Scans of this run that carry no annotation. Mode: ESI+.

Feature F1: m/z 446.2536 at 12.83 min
* 57.0630 21
* 71.0390 33
* 72.9820 18
* 91.0170 16
* 92.9990 6
* 99.0630 31
* 99.9400 6
* 119.0050 26
* 133.0170 34
* 136.0290 10
* 148.9010 100
* 151.0051 7
* 166.9821 18
* 169.1320 6
* 222.9590 6
* 224.9940 11
* 241.0611 7
* 326.9030 5
* 343.0140 17
* 359.0010 18
* 360.8390 74
* 429.2531 7

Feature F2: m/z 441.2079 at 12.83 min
* 69.0091 2
* 85.0710 3
* 89.0541 2
* 99.0281 88
* 102.0580 3
* 119.0660 100
* 123.0380 3
* 133.0121 7
* 134.9630 5
* 145.0561 2
* 181.1011 3
* 183.9551 3
* 184.9690 3
* 231.0740 3
* 352.1901 32
* 423.2890 3

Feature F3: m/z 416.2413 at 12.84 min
* 119.0451 100
* 120.0591 68
* 121.0891 18
* 133.1020 2
* 135.0130 6
* 136.0271 3

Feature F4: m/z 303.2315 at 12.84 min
* 57.0070 31
* 81.0141 31
* 98.9870 97
* 100.0041 36
* 103.0810 24
* 105.0660 44
* 107.0680 29
* 109.1370 21
* 120.9850 23
* 123.1240 50
* 134.9941 37
* 143.1461 24
* 149.1230 22
* 161.1901 19
* 163.0510 33
* 165.0200 53
* 203.1540 21
* 225.0900 28
* 229.0991 27
* 239.0900 18
* 257.0650 43
* 285.1550 100

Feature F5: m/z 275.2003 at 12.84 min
* 56.9180 5
* 68.9080 4
* 71.0070 6
* 81.0770 5
* 83.0971 6
* 85.0431 8
* 95.0401 9
* 104.9761 100
* 121.1291 5
* 123.0751 5
* 135.1191 7
* 145.0260 5
* 172.9480 4
* 175.0130 13
* 177.1111 5
* 191.1421 5
* 196.9770 56
* 201.1950 5
* 215.0791 5
* 219.1700 6
* 229.1460 5
* 257.2940 15

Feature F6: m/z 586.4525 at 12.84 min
* 87.0700 14
* 89.0380 31
* 102.1220 6
* 111.1411 9
* 119.0781 24
* 123.1240 13
* 125.1410 7
* 131.1171 9
* 133.1280 54
* 150.8591 7
* 177.0800 10
* 202.1260 10
* 283.0721 6
* 370.9660 11
* 371.2830 19
* 378.1651 13
* 423.2901 6
* 451.2520 53
* 452.0291 100
* 452.3720 65
* 452.8000 17
* 568.2291 7

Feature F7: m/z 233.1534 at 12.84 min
* 67.0851 33
* 68.9880 75
* 83.0350 34
* 93.0980 32
* 95.0790 68
* 105.0940 63
* 107.0581 79
* 109.1281 63
* 119.0711 38
* 121.0890 60
* 123.0990 50
* 133.1670 56
* 135.0570 66
* 145.1200 56
* 149.0550 75
* 159.1310 61
* 163.0951 42
* 173.0640 47
* 187.0891 32
* 191.0801 37
* 204.8960 31
* 215.1920 100

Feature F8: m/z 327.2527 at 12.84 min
* 66.9441 5
* 71.0161 5
* 81.0070 5
* 85.0340 5
* 94.9851 17
* 96.9840 5
* 99.0340 100
* 111.0731 5
* 113.1200 5
* 123.1190 5
* 135.0420 6
* 152.0340 8
* 153.0381 35
* 170.9061 6
* 174.9790 15
* 215.0120 10
* 228.2090 7
* 229.0891 14
* 232.9711 44
* 251.0590 23
* 267.1021 6
* 309.3520 5

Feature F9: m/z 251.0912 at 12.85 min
* 54.9411 7
* 56.9711 19
* 58.9810 100
* 68.9970 7
* 81.0690 9
* 83.0770 5
* 95.0741 17
* 98.9601 22
* 107.0800 6
* 109.1440 9
* 120.0741 9
* 121.0690 8
* 123.0761 7
* 133.0461 15
* 135.0721 5
* 148.9810 28
* 153.0810 10
* 163.0351 5
* 191.1660 10
* 195.0450 8
* 209.1250 8
* 233.1131 12

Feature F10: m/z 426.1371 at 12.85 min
* 56.9540 28
* 99.1000 37
* 100.0280 43
* 101.1130 100
* 101.9700 45
* 119.1430 31
* 124.0291 42
* 164.1810 32
* 165.0161 33
* 209.1721 33
* 210.1751 70
* 210.9951 31
* 228.8891 89
* 270.9761 99
* 284.0240 29
* 340.2331 31
* 348.9880 30
* 380.1650 37
* 390.1571 52
* 391.2501 54
* 408.4171 31
* 409.4041 40

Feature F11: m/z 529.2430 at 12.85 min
* 73.9830 17
* 88.0540 11
* 102.0530 9
* 114.9520 3
* 116.0471 16
* 119.0930 100
* 120.0090 33
* 123.0520 3
* 133.0371 3
* 135.0660 2
* 183.9850 3
* 321.3080 2
* 340.2110 2
* 369.4170 2
* 412.0240 3
* 435.0080 3
* 443.9020 2
* 457.2530 2
* 486.1480 2
* 509.0441 2

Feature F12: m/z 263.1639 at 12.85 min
* 54.9810 33
* 57.0051 81
* 68.9621 32
* 80.9950 50
* 95.0020 36
* 96.9910 28
* 104.9140 52
* 107.1331 35
* 109.1400 52
* 119.0950 44
* 120.9980 46
* 123.1001 69
* 132.9560 80
* 145.0111 27
* 149.1340 35
* 161.0650 57
* 162.9650 40
* 164.9820 56
* 203.0930 60
* 206.9490 41
* 221.0010 100
* 245.2241 63

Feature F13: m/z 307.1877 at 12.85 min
* 57.0200 33
* 58.9310 97
* 81.1090 14
* 84.9680 14
* 95.0580 18
* 97.0640 21
* 99.0680 15
* 105.0250 12
* 109.0590 30
* 111.0860 11
* 121.0400 100
* 123.0551 16
* 134.0940 14
* 135.0381 18
* 137.1610 15
* 144.9671 13
* 148.9241 19
* 163.0030 19
* 165.0500 24
* 213.0461 35
* 247.1131 13
* 289.1340 23

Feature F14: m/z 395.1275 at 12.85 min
* 84.9630 9
* 95.0780 4
* 104.9761 8
* 106.9470 6
* 109.0241 4
* 111.0321 4
* 115.0320 5
* 121.1030 23
* 123.0860 5
* 124.9790 7
* 133.1190 5
* 135.0850 4
* 223.2080 4
* 225.1010 11
* 293.1320 4
* 301.2580 14
* 321.1630 6
* 334.9301 4
* 335.2740 7
* 349.1280 7
* 377.2110 7
* 395.1240 100

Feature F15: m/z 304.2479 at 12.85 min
* 55.0060 7
* 56.9451 4
* 58.0660 33
* 69.0221 31
* 71.0381 3
* 73.9881 4
* 81.0500 4
* 83.0481 5
* 85.0150 3
* 88.1100 3
* 91.0080 100
* 99.0770 8
* 107.1261 4
* 113.0800 14
* 122.1441 6
* 123.1330 4
* 143.1080 3
* 212.2000 95
* 215.0960 10
* 256.2451 5
* 285.9601 4
* 287.0530 4

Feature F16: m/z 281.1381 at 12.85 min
* 54.9580 9
* 57.0071 27
* 60.9831 16
* 68.9650 36
* 71.0590 12
* 72.9881 16
* 80.9821 10
* 82.9000 16
* 85.0171 18
* 91.0730 18
* 95.0420 16
* 107.1020 56
* 111.0360 8
* 117.0920 8
* 119.0250 9
* 123.0900 9
* 133.1091 100
* 135.0300 73
* 151.0390 10
* 225.0610 8
* 264.9901 8
* 266.9870 17

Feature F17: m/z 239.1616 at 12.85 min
* 54.9291 19
* 67.0151 19
* 68.9881 25
* 73.0140 36
* 81.0900 30
* 85.1220 19
* 89.0640 40
* 91.0031 94
* 95.1230 48
* 105.0310 48
* 111.0910 21
* 119.0831 19
* 123.1060 53
* 133.1100 24
* 137.0360 19
* 163.0330 22
* 165.0770 29
* 179.0551 18
* 183.0700 22
* 193.1211 18
* 197.0950 25
* 221.0840 100

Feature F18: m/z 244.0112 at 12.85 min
* 54.9071 74
* 56.9970 7
* 73.0590 22
* 81.0331 4
* 82.9940 100
* 85.0450 9
* 102.0380 7
* 102.9940 6
* 111.9890 8
* 123.1630 4
* 144.0250 4
* 157.8121 4
* 159.9881 25
* 162.0180 5
* 163.1840 5
* 184.1191 4
* 188.1051 8
* 191.1971 4
* 197.9990 4
* 202.0490 5
* 216.0660 10
* 226.1041 6

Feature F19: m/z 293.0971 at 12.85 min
* 56.9341 10
* 58.9430 5
* 69.0860 4
* 81.0730 6
* 83.0390 5
* 85.0110 4
* 95.0960 5
* 101.0311 36
* 109.0160 6
* 123.0051 100
* 133.0780 4
* 149.0540 12
* 162.9721 4
* 191.0961 5
* 197.0620 15
* 202.0690 5
* 219.1440 9
* 225.0960 4
* 233.1051 6
* 237.0350 7
* 247.2410 4
* 275.2890 8

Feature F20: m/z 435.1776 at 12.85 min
* 81.0780 2
* 98.8951 18
* 102.1300 3
* 119.0780 13
* 120.0560 7
* 121.0450 2
* 135.0930 2
* 135.8830 2
* 143.0990 2
* 202.1720 6
* 203.2231 2
* 210.9100 5
* 257.0520 7
* 285.1360 3
* 301.2380 4
* 322.9440 2
* 335.0760 5
* 375.1920 2
* 377.1710 2
* 389.2360 2
* 417.1950 3
* 435.1771 100

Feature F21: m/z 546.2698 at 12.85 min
* 81.0311 3
* 111.0120 6
* 115.0860 10
* 116.0641 3
* 119.0871 100
* 120.0181 45
* 120.9141 3
* 122.9730 3
* 129.0300 3
* 129.9880 4
* 133.1310 55
* 135.1030 2
* 164.9920 4
* 184.0770 3
* 202.2540 2
* 367.6901 3
* 407.1620 3
* 469.3361 2
* 485.3941 6
* 511.1511 3
* 529.2830 5
* 530.2380 9

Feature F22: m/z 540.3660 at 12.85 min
* 86.1220 6
* 100.0871 8
* 101.1240 6
* 104.1170 67
* 123.1030 6
* 155.1121 11
* 157.0580 6
* 184.0810 100
* 189.2050 5
* 197.1240 11
* 207.2050 28
* 261.0970 16
* 273.2860 6
* 298.9180 4
* 299.2841 4
* 300.0130 4
* 304.9880 5
* 335.1100 5
* 361.2710 19
* 487.3660 6
* 505.5441 4
* 522.3160 25

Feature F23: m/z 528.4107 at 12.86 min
* 58.9380 34
* 83.0790 14
* 85.0841 31
* 87.0120 14
* 88.0880 38
* 89.0220 66
* 98.9571 14
* 102.1100 83
* 114.0280 82
* 117.0310 33
* 119.0690 38
* 133.0401 100
* 142.1380 22
* 147.1810 12
* 177.0530 19
* 229.2551 15
* 283.2970 16
* 327.1000 19
* 331.0551 83
* 331.3910 22
* 387.1820 36
* 511.4350 40

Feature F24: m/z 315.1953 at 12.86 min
* 54.8990 30
* 56.9520 40
* 69.0100 16
* 71.0191 30
* 81.0751 39
* 91.0070 100
* 91.9810 48
* 93.0331 28
* 102.0441 19
* 109.0940 25
* 111.0920 17
* 121.1300 50
* 123.1450 18
* 139.0520 100
* 149.0160 59
* 149.9810 30
* 151.0110 24
* 185.0250 26
* 187.0880 66
* 203.1740 71
* 225.0400 25
* 226.2150 23

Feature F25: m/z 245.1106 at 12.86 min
* 55.0850 28
* 56.9490 15
* 83.0760 19
* 95.0800 11
* 99.0810 33
* 107.0850 15
* 109.0560 16
* 119.0451 14
* 121.0440 13
* 135.0030 12
* 145.0620 28
* 159.0070 13
* 161.0421 34
* 163.0060 30
* 171.1840 23
* 175.1920 11
* 189.1030 100
* 200.8671 10
* 203.1561 19
* 204.2040 34
* 216.9651 19
* 227.1310 33

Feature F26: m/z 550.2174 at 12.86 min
* 166.8841 31
* 221.0710 51
* 222.0100 48
* 223.1120 72
* 224.0060 43
* 225.0000 87
* 226.0420 62
* 227.2240 58
* 228.0990 37
* 239.0860 100
* 240.1310 98
* 240.7810 46
* 241.1190 49
* 241.8650 71
* 283.0160 37
* 296.0930 52
* 299.0020 31
* 300.9651 35
* 302.1440 64
* 371.2361 38
* 371.9430 68
* 372.2870 37

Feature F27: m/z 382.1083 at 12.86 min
* 58.9821 100
* 68.9630 10
* 87.9490 11
* 100.9790 21
* 109.1360 9
* 115.1180 13
* 123.1610 12
* 143.1260 10
* 163.9910 24
* 173.1360 15
* 196.8991 8
* 202.0401 15
* 203.1821 13
* 241.0190 13
* 274.2661 10
* 287.0360 7
* 309.9680 10
* 322.1200 19
* 326.2081 12
* 347.0970 9
* 364.1440 15
* 365.3521 11

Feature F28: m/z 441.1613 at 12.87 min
* 58.9360 25
* 81.0781 13
* 84.0410 13
* 88.0301 12
* 99.0510 52
* 100.0060 16
* 102.0771 43
* 119.1500 100
* 120.1480 72
* 123.0210 22
* 184.0481 15
* 202.1120 38
* 216.1861 52
* 217.1000 14
* 234.2500 28
* 250.1210 14
* 285.0630 15
* 334.6750 51
* 335.1620 36
* 353.1950 18
* 389.4301 13
* 391.8311 18

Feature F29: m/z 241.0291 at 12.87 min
* 42.9330 23
* 56.9851 70
* 68.9831 64
* 70.9900 34
* 83.0160 31
* 84.0961 25
* 86.0150 34
* 88.0690 100
* 95.0430 44
* 96.0470 30
* 97.0410 24
* 123.0470 30
* 126.0320 42
* 138.1100 26
* 157.9101 39
* 168.0300 32
* 182.0531 27
* 186.0970 25
* 196.0970 33
* 200.1340 98
* 216.0780 23
* 223.9670 34

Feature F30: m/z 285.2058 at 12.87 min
* 54.9001 14
* 57.0131 24
* 66.9250 8
* 69.0481 10
* 70.9900 13
* 81.0191 10
* 84.0920 12
* 85.0390 14
* 94.9681 13
* 99.0120 21
* 109.0920 15
* 123.0520 8
* 142.1290 10
* 143.1191 18
* 144.1100 15
* 159.9451 22
* 197.0900 10
* 211.1891 9
* 225.0660 10
* 239.2310 15
* 268.8980 27
* 285.2080 100

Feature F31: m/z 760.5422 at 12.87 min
* 72.9470 21
* 86.9810 62
* 115.0761 16
* 149.0201 34
* 167.1360 15
* 184.0820 26
* 221.1171 15
* 224.9190 24
* 227.0011 15
* 283.1360 22
* 295.2290 15
* 299.0240 100
* 299.9510 36
* 300.2810 18
* 300.7720 15
* 301.1260 68
* 346.1500 19
* 355.0720 22
* 358.9050 24
* 359.2771 17
* 359.8600 14
* 360.9790 30

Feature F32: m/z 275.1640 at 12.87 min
* 55.0320 5
* 56.9800 4
* 70.9970 4
* 81.0720 4
* 83.0580 4
* 84.9930 7
* 95.0570 8
* 105.0611 100
* 107.1200 5
* 109.0720 5
* 120.9520 3
* 131.0760 5
* 149.0980 5
* 165.0320 4
* 173.0131 4
* 175.0040 18
* 187.2100 5
* 197.0341 54
* 201.0540 5
* 205.1980 4
* 219.1751 4
* 257.1430 16

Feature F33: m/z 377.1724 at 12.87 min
* 55.0020 12
* 57.0030 14
* 89.0460 12
* 109.1440 14
* 119.1121 20
* 123.0370 40
* 125.1260 13
* 147.0681 9
* 148.9840 40
* 162.9640 16
* 182.8770 10
* 183.9970 31
* 201.1540 11
* 202.1940 12
* 227.1500 10
* 235.2060 11
* 289.0431 13
* 299.2531 9
* 317.2480 14
* 335.0991 100
* 358.9410 17
* 359.4070 48

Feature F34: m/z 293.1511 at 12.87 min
* 56.9850 7
* 58.9790 3
* 69.0510 3
* 81.0720 5
* 83.0240 3
* 95.0930 5
* 101.0680 26
* 109.0880 5
* 113.0420 3
* 122.9960 100
* 133.1350 5
* 149.0070 9
* 174.9870 3
* 177.1010 4
* 191.1510 4
* 197.0140 11
* 202.0010 4
* 209.0801 4
* 219.1990 5
* 233.0960 5
* 237.1130 5
* 275.2220 7

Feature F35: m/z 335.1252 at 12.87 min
* 56.9831 33
* 81.0430 14
* 83.0720 12
* 88.0021 14
* 88.9180 15
* 99.1330 20
* 121.0510 13
* 123.0991 51
* 124.0400 28
* 136.0341 100
* 147.0880 13
* 148.9191 18
* 150.1680 12
* 166.1201 20
* 200.9681 13
* 241.8500 15
* 276.0001 19
* 294.0880 14
* 295.1540 69
* 301.1650 11
* 317.9330 13
* 318.3150 21

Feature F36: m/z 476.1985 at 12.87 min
* 123.1480 48
* 149.0600 33
* 167.9400 32
* 202.0580 100
* 222.0600 33
* 223.0880 44
* 225.1341 43
* 226.1050 34
* 227.0111 29
* 239.0721 38
* 240.0810 39
* 241.0740 37
* 242.1430 33
* 284.1940 37
* 285.1410 31
* 297.1351 33
* 298.0910 54
* 300.0540 30
* 301.1090 51
* 335.1951 35
* 371.1740 28
* 372.0830 68

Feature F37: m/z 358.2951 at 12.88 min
* 54.9631 7
* 56.9910 3
* 81.0670 2
* 84.9931 11
* 99.0390 100
* 135.0560 2
* 161.0440 3
* 191.1340 17
* 225.0980 5
* 269.0970 15
* 299.2621 4

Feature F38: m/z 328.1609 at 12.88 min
* 56.9430 12
* 68.9580 8
* 70.9900 7
* 73.0950 10
* 84.0421 8
* 84.9620 6
* 91.1070 7
* 95.0870 9
* 98.9901 22
* 123.0890 9
* 149.0721 6
* 153.0490 11
* 154.0830 9
* 221.0590 79
* 224.9570 40
* 226.9390 7
* 233.0291 7
* 234.0410 14
* 239.0520 100
* 282.1511 6
* 293.1691 9
* 310.1340 15

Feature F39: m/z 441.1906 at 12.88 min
* 99.0141 44
* 102.1270 2
* 105.0870 2
* 109.1390 2
* 119.0900 100
* 123.0630 4
* 133.0870 5
* 135.0560 7
* 140.1111 3
* 184.0450 5
* 352.0830 19
* 381.3390 2
* 423.0500 3

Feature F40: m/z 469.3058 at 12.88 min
* 56.9590 4
* 57.9680 4
* 102.0551 13
* 123.1520 23
* 133.0230 7
* 171.0630 5
* 182.0661 4
* 202.1230 15
* 216.1420 4
* 226.0370 5
* 285.2640 5
* 312.6980 6
* 313.1371 7
* 321.0450 17
* 329.1111 6
* 330.9881 9
* 391.9820 5
* 398.4160 5
* 408.9590 13
* 416.1900 5
* 451.2290 7
* 469.3000 100

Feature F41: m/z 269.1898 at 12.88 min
* 56.9831 18
* 68.9781 25
* 71.0301 11
* 81.0281 13
* 83.0610 16
* 84.9790 9
* 95.0370 13
* 97.0360 13
* 98.9751 100
* 107.0490 6
* 109.0950 28
* 111.1140 6
* 121.0800 9
* 123.1390 20
* 135.0791 9
* 137.0940 12
* 149.0410 9
* 163.0880 6
* 191.2030 6
* 209.0690 11
* 212.9881 7
* 251.1350 9

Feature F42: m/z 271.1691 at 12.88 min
* 54.9840 35
* 57.0150 98
* 68.9891 69
* 71.0090 43
* 81.0380 75
* 83.0540 48
* 84.9861 52
* 88.0950 38
* 94.9631 100
* 97.1150 47
* 109.0770 77
* 111.1521 38
* 121.0181 43
* 123.0221 77
* 132.9581 35
* 137.0771 34
* 146.9741 44
* 196.9621 35
* 211.0531 43
* 215.0011 40
* 225.1820 41
* 253.1000 76

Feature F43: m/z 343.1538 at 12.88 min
* 56.9640 13
* 72.9700 41
* 80.9551 16
* 91.0071 37
* 93.0531 15
* 95.1091 11
* 99.0840 9
* 105.0790 69
* 123.0520 22
* 133.1150 9
* 134.8831 9
* 143.0011 9
* 144.9790 12
* 162.9931 100
* 172.9950 9
* 202.0901 12
* 230.9770 9
* 240.1951 14
* 283.0630 10
* 297.2621 9
* 325.3700 14
* 327.0290 19

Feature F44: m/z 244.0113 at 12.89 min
* 54.9480 10
* 57.0380 8
* 69.0630 41
* 72.9810 7
* 81.0080 7
* 83.1101 15
* 96.9820 15
* 99.0670 13
* 100.9800 11
* 110.9970 23
* 115.0831 100
* 123.0890 10
* 129.0431 8
* 141.1021 7
* 161.9630 26
* 182.9750 8
* 186.0911 7
* 189.0350 9
* 189.9270 10
* 215.9620 7
* 218.0451 16
* 229.0000 9

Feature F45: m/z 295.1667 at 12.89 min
* 56.9561 13
* 73.0291 23
* 80.9660 3
* 85.0450 4
* 91.0751 25
* 95.1270 5
* 97.0701 3
* 109.1401 4
* 123.0540 4
* 133.1270 14
* 137.0381 4
* 149.0550 3
* 165.1680 4
* 179.0780 4
* 193.0600 5
* 221.1280 8
* 222.1340 4
* 225.0010 100
* 227.0370 14
* 249.1550 3
* 277.2021 6
* 295.1660 17

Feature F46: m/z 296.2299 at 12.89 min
* 56.9810 12
* 58.8970 8
* 68.9610 4
* 73.0201 28
* 74.0390 9
* 85.0131 5
* 87.0700 9
* 91.0321 21
* 92.0870 10
* 95.0470 5
* 96.9271 5
* 107.0411 4
* 132.9810 6
* 134.0900 8
* 141.1660 4
* 193.9910 5
* 222.2130 5
* 225.0251 47
* 226.0551 100
* 227.0650 11
* 227.9861 15
* 296.2340 41

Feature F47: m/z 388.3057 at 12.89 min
* 56.9700 7
* 71.0970 8
* 83.0940 7
* 84.9440 12
* 102.0260 4
* 111.1110 23
* 123.1180 7
* 129.0201 38
* 143.0261 5
* 147.0440 20
* 175.0240 20
* 176.0290 11
* 202.0921 6
* 227.0190 5
* 228.0900 5
* 231.0310 6
* 232.0240 6
* 276.1141 8
* 285.0950 4
* 331.0970 27
* 332.0840 100
* 355.0431 7

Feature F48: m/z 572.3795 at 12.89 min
* 66.9670 3
* 71.0590 9
* 89.0011 17
* 95.0451 6
* 96.9780 3
* 109.0550 12
* 117.1320 3
* 123.1520 5
* 133.0351 24
* 155.0740 11
* 173.0130 5
* 177.0541 8
* 221.0630 4
* 239.1330 3
* 273.2130 3
* 372.2521 3
* 379.2740 3
* 383.2090 100
* 526.4221 3
* 537.2631 3
* 554.1650 8
* 555.4470 8

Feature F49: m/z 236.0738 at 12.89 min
* 42.9420 3
* 55.9580 6
* 56.9610 30
* 58.0221 9
* 76.9941 10
* 91.0250 24
* 92.0200 14
* 95.0510 46
* 104.0410 8
* 105.0340 17
* 106.0391 8
* 106.9791 4
* 124.0760 2
* 140.9820 58
* 157.9770 4
* 175.9520 3
* 179.0800 9
* 180.1860 25
* 192.1091 3
* 194.0820 4
* 208.1301 4
* 219.0271 100

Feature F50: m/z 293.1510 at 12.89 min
* 57.0241 23
* 74.0161 2
* 123.0110 12
* 123.9930 7
* 137.0520 2
* 157.0330 3
* 161.0710 33
* 163.0000 2
* 165.0690 15
* 171.1250 4
* 175.1060 6
* 179.1380 10
* 192.9881 5
* 198.1731 2
* 203.0940 30
* 219.2790 3
* 221.0701 100
* 236.1290 3
* 238.1880 3
* 276.2180 2
* 277.1250 6

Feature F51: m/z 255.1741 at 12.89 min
* 57.0241 44
* 71.0140 18
* 80.9730 21
* 83.0461 25
* 85.0950 13
* 95.1091 28
* 97.0400 18
* 98.9370 21
* 107.1170 15
* 109.1070 33
* 121.0400 27
* 123.1520 23
* 135.1080 18
* 137.0630 20
* 138.9951 19
* 143.0730 15
* 157.0800 37
* 185.1150 12
* 195.1350 35
* 199.0320 100
* 213.2180 21
* 237.1550 29

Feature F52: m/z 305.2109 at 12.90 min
* 56.9871 20
* 57.9410 27
* 68.9820 22
* 81.0550 30
* 83.0161 21
* 91.0580 39
* 95.1141 33
* 107.0960 20
* 109.1391 38
* 111.0331 27
* 112.0270 27
* 121.0510 35
* 123.0730 31
* 135.0300 34
* 164.0080 100
* 164.9780 25
* 175.0190 20
* 212.2150 30
* 213.2350 59
* 245.0621 34
* 259.2110 40
* 287.1610 46

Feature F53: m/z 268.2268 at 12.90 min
* 54.9170 8
* 56.9571 45
* 68.9531 13
* 81.0510 19
* 83.0640 18
* 95.0000 16
* 97.0381 8
* 105.0990 7
* 109.1390 8
* 110.0300 7
* 120.9560 46
* 123.0081 11
* 134.0830 12
* 177.0740 57
* 191.0731 8
* 193.1851 7
* 194.1140 11
* 208.2330 14
* 211.0040 10
* 240.2580 10
* 250.0170 20
* 268.2260 100

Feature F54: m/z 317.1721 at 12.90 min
* 57.0000 8
* 81.0441 7
* 85.0140 6
* 95.0191 7
* 103.1190 6
* 104.9660 8
* 121.0670 7
* 123.0741 11
* 132.9980 7
* 135.1040 6
* 159.0731 6
* 164.9040 7
* 174.9700 13
* 177.0190 7
* 199.1040 6
* 216.0490 15
* 217.0840 20
* 243.2830 9
* 261.0260 8
* 271.3300 9
* 299.0800 11
* 317.1740 100

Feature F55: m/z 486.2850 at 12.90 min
* 59.9580 6
* 73.9830 19
* 88.0480 100
* 89.0380 3
* 100.1331 8
* 103.1111 2
* 119.0730 32
* 122.9901 4
* 133.0051 3
* 135.0071 4
* 184.0380 3
* 202.0390 3
* 345.2101 2
* 386.1130 3
* 387.2580 3
* 415.2551 6
* 426.2281 2
* 451.1471 2
* 468.2040 4

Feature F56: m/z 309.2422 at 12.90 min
* 56.9920 32
* 58.9090 67
* 83.0070 11
* 85.0711 91
* 86.9810 12
* 95.1271 11
* 114.9741 95
* 123.0290 37
* 133.1010 15
* 137.0900 12
* 151.0650 8
* 161.0600 12
* 165.0121 12
* 175.1230 33
* 179.0531 17
* 193.0420 22
* 197.0130 9
* 203.0780 15
* 207.0200 13
* 221.1600 100
* 253.0890 22
* 291.2590 12

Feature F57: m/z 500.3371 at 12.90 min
* 56.9450 4
* 58.9150 9
* 74.0640 16
* 85.1040 4
* 86.1001 20
* 88.0540 69
* 88.9921 21
* 100.0180 5
* 101.0231 4
* 102.1200 100
* 119.0270 24
* 121.1480 5
* 123.0730 8
* 133.0510 14
* 135.1651 5
* 177.0780 6
* 225.0080 4
* 371.2921 8
* 400.2491 7
* 411.3361 4
* 429.4240 4
* 483.3390 4

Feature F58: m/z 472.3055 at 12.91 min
* 60.0650 7
* 74.0341 100
* 88.0820 38
* 99.9770 7
* 102.1260 11
* 119.0921 48
* 123.1161 13
* 133.0070 7
* 135.0760 7
* 147.0981 8
* 149.1331 6
* 177.1680 6
* 182.0031 6
* 216.0891 11
* 231.2241 6
* 258.0090 8
* 322.2941 23
* 331.2230 10
* 401.2841 9
* 408.4560 10
* 454.3740 7
* 455.3370 5

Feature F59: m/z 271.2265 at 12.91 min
* 56.9801 64
* 57.9641 100
* 69.0080 40
* 71.0711 39
* 81.0521 27
* 83.0561 48
* 95.0590 27
* 103.9371 41
* 109.0190 46
* 111.1040 33
* 121.1461 29
* 143.0230 38
* 148.0080 37
* 153.1730 33
* 154.9610 32
* 160.1600 26
* 191.0361 28
* 195.1170 26
* 198.0511 32
* 201.0130 28
* 254.2110 81
* 255.2410 28

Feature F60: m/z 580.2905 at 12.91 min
* 72.9091 6
* 89.0720 7
* 111.0360 12
* 119.0560 100
* 122.9961 8
* 129.0701 8
* 133.0230 20
* 141.8420 6
* 149.0410 47
* 184.0631 6
* 227.0931 7
* 235.0820 6
* 279.0681 26
* 282.0781 7
* 295.2740 9
* 429.2770 13
* 481.5431 12
* 507.9170 8
* 518.2891 6
* 545.3060 10
* 562.3050 18
* 563.2141 6

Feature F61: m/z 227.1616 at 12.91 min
* 54.8961 100
* 56.9680 9
* 67.0150 4
* 69.0841 10
* 71.0680 4
* 73.0181 21
* 79.0721 3
* 80.9820 5
* 83.0500 45
* 85.0191 4
* 93.0640 4
* 95.0900 10
* 97.0830 4
* 107.0431 5
* 109.0810 10
* 121.1110 9
* 135.0940 5
* 149.0250 4
* 151.0680 4
* 153.0170 4
* 171.0390 4
* 209.1221 10

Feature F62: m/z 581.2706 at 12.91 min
* 68.9510 5
* 81.0780 4
* 106.1140 9
* 110.9700 6
* 118.1111 16
* 119.0451 100
* 120.0260 7
* 129.1190 8
* 133.0401 18
* 134.0040 16
* 135.0480 25
* 146.8940 6
* 148.9801 5
* 149.9411 4
* 268.0721 20
* 279.1631 5
* 281.1120 5
* 284.1770 11
* 429.0680 4
* 430.1511 16
* 563.2440 4
* 564.0991 9

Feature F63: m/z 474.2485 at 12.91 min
* 59.9320 3
* 111.0910 5
* 119.0841 100
* 120.1600 45
* 123.0700 3
* 127.0440 2
* 129.0101 3
* 134.1160 3
* 135.0611 4
* 136.0051 4
* 147.0431 2
* 184.0851 2
* 189.0961 2
* 458.2461 5

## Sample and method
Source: Homo sapiens
MS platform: Orbitrap Eclipse
Material: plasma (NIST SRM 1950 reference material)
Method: MS/MS in quadrupole linear ion trap
Title: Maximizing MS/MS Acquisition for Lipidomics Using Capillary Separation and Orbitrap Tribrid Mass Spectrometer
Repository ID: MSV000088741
